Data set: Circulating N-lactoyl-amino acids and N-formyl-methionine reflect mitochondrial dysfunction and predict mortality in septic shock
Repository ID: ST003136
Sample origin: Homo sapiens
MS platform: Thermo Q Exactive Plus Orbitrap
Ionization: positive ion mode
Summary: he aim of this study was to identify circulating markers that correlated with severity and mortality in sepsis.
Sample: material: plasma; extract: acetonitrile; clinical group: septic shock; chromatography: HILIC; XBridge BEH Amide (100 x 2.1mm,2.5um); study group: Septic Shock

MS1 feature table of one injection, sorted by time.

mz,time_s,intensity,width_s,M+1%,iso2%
343.115,107,5.4e5,8,-,-
280.109,107,4.9e5,25,-,-
334.117,107,3.4e5,7,-,-
156.102,107,2.7e5,16,-,-
414.321,107,2.2e5,7,-,-
428.374,107,2.0e5,7,-,-
311.128,107,1.6e5,13,-,-
159.080,107,1.2e5,14,-,-
249.097,109,1.3e6,12,13,-
137.071,109,5.2e5,31,-,-
596.269,109,4.3e5,7,-,-
122.096,109,2.3e5,9,-,-
139.003,109,2.0e5,13,-,-
271.079,109,1.9e5,9,-,-
366.191,109,1.8e5,7,-,-
904.589,109,1.7e5,8,-,-
727.574,109,1.3e5,5,-,-
195.113,109,1.2e5,5,-,-
139.087,109,9.0e4,22,-,-
462.267,109,7.0e4,7,-,-
400.342,110,1.4e6,7,-,-
398.326,110,1.4e6,6,20,-
336.063,110,9.5e5,9,13,-
179.118,110,6.2e5,8,-,-
357.156,110,5.4e5,12,-,-
144.102,110,4.9e5,9,-,-
396.311,110,4.8e5,7,-,-
675.543,110,4.5e5,7,-,-
72.081,110,3.8e5,36,-,-
157.050,110,3.7e5,10,-,-
389.146,110,3.3e5,13,-,-
266.123,110,3.3e5,10,-,-
372.120,110,3.2e5,14,-,-
203.091,110,2.5e5,13,-,-
422.326,110,2.4e5,6,-,-
860.277,110,1.9e5,7,-,-
424.136,110,1.8e5,8,-,-
500.304,110,1.7e5,7,-,-
218.092,110,1.7e5,13,-,-
517.331,110,1.6e5,9,-,-
